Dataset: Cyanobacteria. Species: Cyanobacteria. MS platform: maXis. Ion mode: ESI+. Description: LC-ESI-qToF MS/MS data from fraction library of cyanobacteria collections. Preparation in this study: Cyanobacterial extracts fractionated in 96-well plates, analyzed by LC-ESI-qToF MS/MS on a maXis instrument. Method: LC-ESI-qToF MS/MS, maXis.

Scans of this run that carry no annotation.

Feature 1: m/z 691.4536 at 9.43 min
mass	int
158.964	57
218.935	46
226.952	46
270.983	51
280.870	48
296.292	53
311.292	100
335.175	59
352.910	52
355.247	60
362.925	48
364.937	46
420.894	53
555.859	67
590.019	63
620.430	51
687.452	86
687.781	43

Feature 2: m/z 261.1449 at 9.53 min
mass	int
123.116	35
131.000	37
139.041	42
219.100	35
259.079	100
259.112	44

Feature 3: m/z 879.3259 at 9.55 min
mass	int
132.986	3
158.961	4
158.980	5
172.117	15
173.121	9
226.952	7
244.925	4
270.024	4
315.919	4
430.922	5
471.103	100
472.106	21
473.103	50
474.107	13
475.096	7
604.859	3
606.814	3
673.881	5

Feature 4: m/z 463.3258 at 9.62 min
mass	int
99.114	56
169.981	51
174.100	60
182.051	47
184.887	46
226.948	94
324.860	50
325.058	46
332.839	46
361.190	49
389.229	75
393.217	100
403.328	54
413.807	51
419.168	61
419.331	54
423.240	45
429.296	57

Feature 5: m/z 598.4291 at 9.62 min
mass	int
133.081	38
158.965	36
188.104	46
226.956	41
251.147	40
262.903	34
288.921	37
294.947	41
422.225	36
429.181	50
431.894	40
576.040	46
587.398	41
587.919	55
594.935	41
595.378	88
595.928	39
596.380	100

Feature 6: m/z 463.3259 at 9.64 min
mass	int
135.118	77
156.072	69
220.096	79
226.948	69
234.926	100
260.925	81
303.279	85
327.927	69
337.243	88
415.310	77
445.251	81
445.364	77
460.360	83
461.147	69
461.277	71
461.330	65

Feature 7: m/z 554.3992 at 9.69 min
mass	int
111.119	26
148.938	27
158.970	25
173.078	20
305.178	24
314.743	22
336.761	33
375.196	21
388.853	23
417.751	21
538.015	28
543.387	28
551.351	100
551.634	21
551.836	20
551.888	36
552.356	49
552.392	51

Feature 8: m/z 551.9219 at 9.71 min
mass	int
102.066	62
129.990	50
135.005	42
172.923	60
185.084	45
205.031	46
249.070	52
253.280	44
270.976	44
350.368	42
378.221	52
417.234	46
481.262	59
524.789	51
538.292	49
542.400	51
543.389	100
548.862	67

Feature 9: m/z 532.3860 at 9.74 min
mass	int
107.964	33
144.078	36
158.970	47
177.110	50
221.919	42
226.901	41
282.811	39
387.767	38
397.288	42
431.105	36
518.359	39
521.363	73
522.372	36
529.812	33
529.875	32
530.384	68
530.525	100
530.866	38

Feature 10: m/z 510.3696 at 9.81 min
mass	int
162.911	5
166.089	6
172.117	5
177.115	5
219.123	5
226.957	5
256.257	5
276.154	5
320.178	6
360.880	5
373.213	9
373.730	5
442.883	7
469.284	7
507.320	8
507.527	5
508.335	8
508.580	100

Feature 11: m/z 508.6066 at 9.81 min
mass	int
166.083	57
227.035	69
236.077	55
256.260	100
275.110	64
288.921	63
291.179	59
373.214	76
373.714	56
406.223	55
433.256	59
443.175	56
474.541	56
478.543	55
481.018	64
499.378	56
506.237	51
506.438	69

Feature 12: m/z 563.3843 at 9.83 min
mass	int
135.085	20
141.005	21
151.039	21
179.070	100
197.079	34
198.087	25
226.951	45
226.972	21
288.921	44
296.327	20
362.925	41
391.207	32
452.249	20
532.350	35
548.470	20
560.391	65
561.327	24
561.389	85

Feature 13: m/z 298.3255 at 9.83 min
mass	int
95.096	70
163.990	63
191.097	100
257.251	86
275.258	72

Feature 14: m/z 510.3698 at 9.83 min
mass	int
159.095	9
188.104	9
271.320	7
374.152	7
377.215	7
401.241	9
421.236	8
445.797	8
469.797	7
471.119	9
490.435	9
499.347	8
507.209	8
507.330	25
507.370	9
508.333	16
508.580	100
508.810	9

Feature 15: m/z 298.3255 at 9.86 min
mass	int
127.893	34
146.990	36
184.888	38
187.055	44
219.164	50
221.107	38
226.960	51
251.213	50
252.881	100
257.241	31

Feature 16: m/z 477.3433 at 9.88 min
mass	int
125.062	68
135.000	72
144.075	57
152.838	54
153.051	77
181.046	50
244.082	61
257.913	46
270.986	68
341.239	49
365.197	83
374.187	68
393.229	48
441.275	48
442.287	54
458.100	48
475.096	100
475.809	48

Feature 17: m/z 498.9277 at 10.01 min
mass	int
107.970	8
226.951	100
227.951	8
233.133	9
294.933	8
297.076	8
303.102	8
362.923	14
365.108	8
410.163	9
431.919	8
439.283	8
453.376	8
455.149	9
458.939	8
495.569	14
496.319	11
497.339	11

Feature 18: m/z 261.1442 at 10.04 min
mass	int
90.979	100
95.046	71
173.107	79
219.857	60
258.275	50
259.110	81
259.135	78

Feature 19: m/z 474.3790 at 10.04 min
mass	int
126.081	62
128.140	80
133.085	63
171.070	74
172.118	65
173.078	65
204.101	65
266.972	77
272.160	69
305.147	80
335.867	68
339.205	75
403.134	68
460.292	65
471.108	100
472.110	100
472.398	65
472.770	86

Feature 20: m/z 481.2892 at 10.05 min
mass	int
190.012	6
209.080	7
213.076	7
230.929	5
302.130	6
342.265	8
356.080	6
366.192	6
413.265	100
414.268	31
415.279	6
440.280	6
442.291	7
478.315	12
478.521	6
479.331	15

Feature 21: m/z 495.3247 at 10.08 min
mass	int
90.977	25
108.079	47
217.110	26
226.953	100
255.932	27
360.333	57
362.934	28
395.727	26
413.264	46
414.263	36
429.175	24
429.241	27
453.785	28
455.204	29
455.315	27
463.774	32
479.240	27
492.218	30

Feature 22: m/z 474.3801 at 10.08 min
mass	int
172.113	74
177.103	31
184.103	31
210.114	36
305.133	100
306.130	55
316.879	35
361.192	97
362.196	44
405.215	35
413.266	52
414.270	48
417.252	44
469.957	33
471.107	53
471.180	32
472.104	47
472.316	43

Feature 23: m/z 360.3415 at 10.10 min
mass	int
126.977	26
133.085	41
158.964	100
207.880	29
226.948	56
248.003	33
267.271	26
275.113	31
358.227	31
358.276	28
358.340	29
358.378	29

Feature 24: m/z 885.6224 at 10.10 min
mass	int
217.004	10
219.138	9
226.956	9
347.017	10
351.853	10
362.931	18
413.268	26
430.911	13
493.344	9
494.570	28
495.301	100
495.565	23
496.305	31
498.896	9
730.808	9
782.833	11
815.513	13
819.501	10

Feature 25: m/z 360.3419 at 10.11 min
mass	int
90.978	20
158.961	81
210.115	26
226.952	100
291.219	19
293.169	21
303.023	26
325.205	19
328.187	23
358.140	28

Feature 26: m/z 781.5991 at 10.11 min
mass	int
171.006	4
189.015	4
226.953	4
279.152	3
280.158	4
301.142	7
302.142	9
319.150	4
391.281	89
392.286	24
393.291	5
410.792	2
413.266	100
414.269	28
415.269	7
431.271	3
777.576	2
778.581	3

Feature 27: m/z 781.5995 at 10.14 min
mass	int
133.060	8
189.031	7
226.949	13
254.914	7
265.958	7
301.140	8
330.230	7
391.280	71
392.285	26
393.294	11
413.264	100
414.268	31
415.271	8
415.375	5
564.393	6
777.557	5
778.074	6
778.587	6

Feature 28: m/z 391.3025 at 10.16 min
mass	int
149.021	59
158.970	27
167.034	83
174.986	29
248.800	30
252.960	32
279.154	100
280.156	47
291.165	32
301.124	32
319.268	40
325.018	29
347.246	28
348.285	34
349.869	29
364.291	27
389.173	50
389.241	34

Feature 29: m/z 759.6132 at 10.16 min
mass	int
226.953	16
279.158	6
351.159	9
358.174	6
386.873	6
391.280	100
392.283	34
393.298	8
394.288	9
435.234	6
464.220	6
472.952	7
498.889	6
554.911	6
622.811	6
755.452	9
756.445	8
757.035	6

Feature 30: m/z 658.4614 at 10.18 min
mass	int
145.111	40
158.962	30
159.045	27
173.167	28
183.116	42
184.890	30
218.917	27
228.139	42
246.152	79
274.143	100
292.154	58
413.256	27
487.284	34
488.339	28
546.308	29
598.407	45
620.935	29
656.372	29

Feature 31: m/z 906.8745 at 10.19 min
mass	int
165.011	11
216.949	10
226.951	100
294.937	17
339.110	11
359.883	13
362.926	36
391.030	10
430.909	14
566.894	18
582.775	10
635.881	10
666.960	11
702.852	18
770.843	20
785.407	13
860.729	12
904.560	13

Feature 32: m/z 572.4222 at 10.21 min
mass	int
193.119	20
202.124	28
248.126	21
249.126	23
254.152	15
288.119	22
308.129	13
317.170	27
348.144	13
377.137	16
400.245	36
437.188	12
439.287	12
460.264	36
513.382	13
569.314	100
570.319	59
570.370	16

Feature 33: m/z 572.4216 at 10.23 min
mass	int
147.113	38
175.113	46
185.136	25
192.141	21
202.122	72
221.131	22
230.117	28
248.128	79
249.130	40
266.141	27
288.117	24
289.130	20
302.022	22
348.140	52
400.246	99
460.265	100
569.313	81
570.316	22

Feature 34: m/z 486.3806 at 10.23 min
mass	int
90.973	85
107.970	95
133.090	78
209.078	75
211.062	76
213.009	73
215.088	84
226.950	78
255.098	78
303.120	78
319.136	78
354.335	75
359.252	87
408.259	80
421.224	100
450.224	75
464.207	80
483.557	73

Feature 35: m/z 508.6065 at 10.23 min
mass	int
172.121	96
225.105	78
226.951	85
243.930	72
270.308	76
287.148	98
291.111	87
336.803	74
352.801	74
383.202	72
439.158	100
461.171	83
464.867	83
471.110	74
474.316	70
505.834	83
506.286	89
506.328	72

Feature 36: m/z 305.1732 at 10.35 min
mass	int
231.867	31
270.888	34
303.105	100
303.147	53
303.189	34
303.244	35

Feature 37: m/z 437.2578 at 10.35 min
mass	int
165.064	56
179.106	59
184.895	66
204.106	56
232.896	51
265.961	50
295.169	63
298.854	49
300.972	59
321.865	49
351.154	60
371.170	50
373.190	50
395.247	45
435.218	37
435.261	55
435.313	100

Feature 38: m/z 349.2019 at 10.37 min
mass	int
143.121	55
159.111	45
176.062	52
219.179	78
311.127	55
347.130	36
347.198	77
347.309	100

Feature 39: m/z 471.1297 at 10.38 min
mass	int
116.050	6
172.114	12
185.081	8
200.956	8
226.946	7
255.995	8
265.957	13
270.979	9
271.130	8
286.036	6
308.150	6
413.280	6
427.278	10
428.272	8
429.275	7
468.306	10
469.292	11
469.388	100

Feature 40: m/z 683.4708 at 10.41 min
mass	int
95.086	53
158.960	60
226.950	100
264.166	50
361.031	52
394.888	58
430.918	57
437.191	47
439.203	58
447.926	59
461.056	50
480.909	47
548.899	62
582.463	63
613.340	58
651.396	48
656.521	58
681.437	94

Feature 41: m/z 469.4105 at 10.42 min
mass	int
113.136	33
122.106	37
136.112	33
141.088	31
158.970	32
172.114	72
201.078	36
226.954	29
265.963	56
323.727	36
353.074	29
373.705	33
427.279	90
464.292	35
466.317	30
466.820	30
467.226	45
467.330	100

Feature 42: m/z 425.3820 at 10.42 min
mass	int
125.137	60
135.011	57
155.963	78
165.072	78
301.027	67
306.054	67
309.290	100
339.128	78
341.198	57
358.199	57
359.882	63
378.127	67
386.223	73
421.203	63
422.217	70
423.204	73
423.243	63
423.354	71

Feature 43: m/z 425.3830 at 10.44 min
mass	int
149.028	44
158.967	35
218.918	49
226.955	100
250.182	40
258.040	46
287.114	37
291.888	43
310.278	42
315.237	38
324.322	37
341.220	48
349.277	37
355.051	35
382.221	37
385.180	38
385.242	35
403.707	36

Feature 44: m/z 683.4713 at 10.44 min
mass	int
82.970	51
121.099	47
155.067	46
172.120	44
194.088	43
226.951	100
235.081	50
320.873	41
469.930	44
586.056	68
596.348	42
613.342	68
614.336	72
619.393	46
650.928	46
666.414	48
680.341	41
681.411	87

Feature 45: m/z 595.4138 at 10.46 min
mass	int
158.962	74
171.065	36
174.095	37
187.009	42
200.948	36
226.952	100
252.873	77
282.309	36
336.271	47
393.044	40
455.870	36
456.826	40
463.897	47
467.320	39
509.272	40
525.284	90
563.021	40
593.390	53

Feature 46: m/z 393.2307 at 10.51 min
mass	int
140.873	46
158.963	100
164.114	33
182.110	41
184.892	32
189.080	37
226.950	75
239.086	42
325.058	33
330.700	50
331.693	37
361.356	28
390.183	33
390.261	55
391.116	33
391.163	33
391.199	58
391.290	54

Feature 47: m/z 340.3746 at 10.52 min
mass	int
135.002	100
185.108	40
215.094	53
225.885	47
254.094	39
261.147	48
284.282	40
297.124	44
311.148	45
338.227	43

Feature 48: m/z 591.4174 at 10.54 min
mass	int
119.023	51
156.072	66
173.077	72
199.096	59
208.951	56
226.945	50
308.877	62
309.283	53
362.943	59
371.163	55
399.281	66
442.290	55
469.141	60
479.259	81
525.285	51
554.363	53
573.414	53
589.433	100

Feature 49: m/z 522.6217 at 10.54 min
mass	int
165.005	63
182.892	86
184.891	98
185.865	71
191.099	63
226.972	84
232.094	76
254.069	68
307.127	100
355.831	87
407.210	81
413.855	65
455.105	73
460.808	83
485.286	65
519.384	84
520.430	68
520.611	73

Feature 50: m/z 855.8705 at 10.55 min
mass	int
158.966	3
181.048	2
226.951	7
311.920	3
315.156	4
434.287	2
439.153	3
440.279	2
441.297	100
442.156	2
442.303	11
443.300	4
444.214	3
461.017	3
579.857	2
829.041	2
853.612	4
853.683	2

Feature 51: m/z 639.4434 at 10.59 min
mass	int
107.972	40
160.968	39
206.112	36
209.040	44
216.922	37
283.263	82
284.269	43
309.994	41
311.286	37
329.241	38
362.924	54
416.186	36
535.386	42
550.302	37
569.312	100
570.314	58
606.391	37
637.380	89

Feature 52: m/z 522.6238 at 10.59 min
mass	int
148.077	23
158.964	33
181.120	24
184.892	40
191.105	23
250.145	69
255.142	30
289.936	24
386.861	29
388.850	36
390.368	25
422.208	26
432.770	24
441.300	35
518.837	24
519.844	28
520.394	100
520.581	27

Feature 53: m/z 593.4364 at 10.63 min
mass	int
121.074	15
141.166	16
158.967	17
167.072	15
173.077	100
184.886	18
193.043	18
226.948	40
231.140	16
318.186	17
388.853	25
456.840	23
498.812	15
524.122	16
524.860	16
524.956	16
525.287	23
591.387	45

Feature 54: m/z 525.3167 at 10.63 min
mass	int
122.062	26
156.072	33
184.889	81
186.883	26
200.097	28
270.314	26
298.346	27
305.142	30
325.021	27
342.275	24
423.169	31
455.312	26
455.351	26
462.706	27
503.146	31
507.274	25
522.598	100
523.604	60

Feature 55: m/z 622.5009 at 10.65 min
mass	int
150.953	54
226.950	83
269.131	54
310.284	52
341.340	55
351.116	46
352.908	49
399.288	59
422.890	54
431.160	49
441.291	85
531.345	55
585.849	56
588.301	64
602.485	49
619.422	100
620.414	49
620.521	54

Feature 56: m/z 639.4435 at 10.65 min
mass	int
137.133	46
140.066	48
165.007	46
221.144	46
243.087	54
265.964	78
283.262	100
285.272	49
305.104	54
337.940	64
365.087	48
432.869	47
500.858	46
504.919	47
569.214	53
573.257	55
577.400	51
636.481	46

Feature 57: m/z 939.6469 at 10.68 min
mass	int
158.964	57
198.986	35
219.169	31
226.952	64
265.972	36
270.990	39
320.872	32
362.923	45
430.906	36
522.597	100
523.596	31
526.416	35
527.298	40
634.903	36
662.412	40
773.891	32
916.990	36
936.637	36

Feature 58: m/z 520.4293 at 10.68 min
mass	int
133.085	47
175.144	43
191.107	45
208.056	43
216.936	53
268.292	46
278.137	43
278.181	48
361.215	46
441.292	73
473.318	43
485.795	49
516.812	50
517.229	55
517.373	69
517.790	48
518.370	100
518.843	56

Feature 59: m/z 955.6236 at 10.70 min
mass	int
226.953	100
322.146	55
388.286	77
416.218	70
416.969	51
463.802	57
481.274	55
482.777	55
499.759	56
509.572	56
519.381	49
522.606	51
566.885	56
614.923	52
659.296	51
883.606	52
953.671	64
953.818	56

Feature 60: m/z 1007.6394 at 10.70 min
mass	int
362.926	4
393.887	3
462.873	3
532.883	3
584.894	3
591.389	4
619.536	3
634.872	4
907.535	3
939.596	100
940.598	58
941.601	19
941.695	3
942.607	5
948.558	3
1002.683	4
1003.678	4
1005.274	3
